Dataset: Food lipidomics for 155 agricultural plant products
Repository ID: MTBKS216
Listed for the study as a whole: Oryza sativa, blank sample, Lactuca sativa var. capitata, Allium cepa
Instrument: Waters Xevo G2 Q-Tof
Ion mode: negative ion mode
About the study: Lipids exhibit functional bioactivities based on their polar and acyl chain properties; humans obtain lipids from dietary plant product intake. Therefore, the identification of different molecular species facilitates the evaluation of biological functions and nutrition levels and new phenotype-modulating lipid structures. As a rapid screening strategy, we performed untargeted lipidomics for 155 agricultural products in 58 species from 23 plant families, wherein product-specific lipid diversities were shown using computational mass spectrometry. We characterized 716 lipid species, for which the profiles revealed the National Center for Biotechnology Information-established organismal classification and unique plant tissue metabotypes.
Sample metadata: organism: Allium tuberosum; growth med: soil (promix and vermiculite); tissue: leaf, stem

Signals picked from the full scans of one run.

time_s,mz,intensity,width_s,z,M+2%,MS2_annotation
191,937.404,9.6e2,4,-,-,
192,837.485,8.0e4,4,1,18,
192,935.452,1.6e3,3,1,-,
193,853.495,1.4e3,3,-,-,
193,197.809,1.4e3,5,-,-,
194,818.562,1.7e3,5,-,-,
194,361.279,9.5e2,5,-,-,
194,363.291,4.1e3,4,1,-,
194,834.551,3.5e3,5,1,18,
194,818.550,2.4e3,5,-,-,
194,763.455,1.1e3,4,-,-,
196,607.424,7.2e3,4,1,12,
197,877.534,1.0e3,4,-,-,
197,597.390,1.6e3,3,-,-,
197,407.317,3.9e3,7,1,11,
197,813.482,3.0e3,4,-,-,
198,813.490,4.3e3,3,1,24,
198,619.430,8.8e2,2,-,-,
198,665.418,2.2e3,3,1,13,
198,840.548,8.5e2,2,-,-,
199,765.475,4.4e3,3,-,-,
199,736.495,3.6e3,3,1,-,
199,633.437,9.8e2,2,-,-,
199,766.476,2.0e3,3,-,-,
200,283.265,3.3e3,4,1,-,
200,158.976,1.2e3,17,-,-,
200,100.933,1.7e3,22,-,-,
200,180.838,9.9e2,4,-,-,
200,739.459,9.7e2,3,-,-,
201,801.485,1.9e3,6,-,-,
201,824.547,1.7e3,4,1,-,
201,197.808,1.0e3,11,-,-,
201,195.810,8.5e2,4,-,-,
202,839.500,5.5e4,5,1,22,
202,967.570,1.4e3,2,-,-,
203,621.438,2.7e4,5,1,14,
203,817.488,1.1e3,5,-,-,
203,937.454,9.7e2,5,-,-,
205,611.410,4.1e3,5,1,-,
205,789.485,1.1e3,4,-,-,
206,813.484,2.4e3,4,1,-,
208,738.508,1.2e4,3,1,-,C41H74NO8P [M-H]-
208,913.468,3.0e3,3,-,-,
208,705.453,1.9e3,6,-,-,
209,815.501,1.6e5,5,1,20,
209,767.488,1.3e3,11,1,-,
209,999.567,1.3e3,9,-,-,
211,981.581,2.4e5,6,1,21,
211,935.577,2.1e4,6,1,-,
211,995.598,7.4e3,6,1,12,
211,1095.557,2.6e3,6,-,-,
211,765.490,1.7e3,6,-,-,
211,971.551,1.5e3,9,1,-,
213,741.473,8.6e4,8,1,-,
213,831.505,1.4e4,8,-,-,C43H76O13P-
213,1485.960,1.4e4,6,-,-,
213,839.440,4.0e3,9,-,-,
213,842.402,1.5e3,9,-,-,
215,791.500,3.9e3,9,-,-,
217,743.488,1.2e5,9,1,-,
217,391.322,2.5e4,5,1,7,
217,1488.983,1.6e4,5,1,-,
217,822.530,9.6e3,7,1,-,PC 36:6; C44H76NO8P [M+HCOO]-
217,389.306,6.2e3,11,1,-,
217,746.496,3.2e3,5,-,-,
219,1562.006,5.2e3,9,1,-,
219,844.419,1.7e3,9,-,-,
219,830.531,1.3e3,7,-,-,
220,817.516,8.1e4,9,1,-,
220,707.466,7.5e3,7,1,-,C40H68O8P-
222,983.596,4.0e4,7,1,22,
222,417.343,1.0e3,17,-,-,
225,819.526,8.9e5,5,1,15,
225,758.542,1.8e4,5,-,-,
225,1595.060,1.7e4,5,-,-,
225,773.523,1.4e4,5,1,-,
225,1549.050,6.0e3,5,-,-,
225,277.217,4.8e3,12,-,-,
225,859.545,2.2e3,5,-,-,
225,857.554,1.8e3,5,-,-,
225,158.977,1.4e3,10,-,-,
225,1551.066,9.3e2,15,-,-,
227,745.503,6.5e4,6,1,12,PG 34:2; C40H75O10P [M-H]-
227,794.517,2.7e4,6,1,-,
227,824.546,1.5e4,10,1,-,PC 36:5; C44H78NO8P [M+HCOO]-
227,843.526,5.2e3,14,-,-,
227,837.515,1.6e3,11,-,-,
227,1524.030,8.5e2,9,-,-,
229,683.466,7.6e3,6,1,-,
229,1494.019,3.3e3,10,-,-,
229,1540.026,1.7e3,10,-,-,
229,1455.990,1.6e3,6,-,-,
232,959.595,1.4e5,8,1,20,
232,719.489,1.6e4,6,1,-,PG 32:1; C38H73O10P [M-H]-
232,709.482,1.2e4,8,1,-,*OCC(COP(=O)(O)OC)O* with * = 2 chains; 36:4 in total; C40H71O8P [M-H]-
232,973.611,4.1e3,6,-,-,
234,985.615,2.3e4,8,-,-,
234,760.562,2.7e3,6,-,-,
236,721.506,4.0e4,6,1,-,PG 32:0; C38H75O10P [M-H]-
236,800.546,3.5e4,8,-,-,PC 34:3; C42H78NO8P [M+HCOO]-
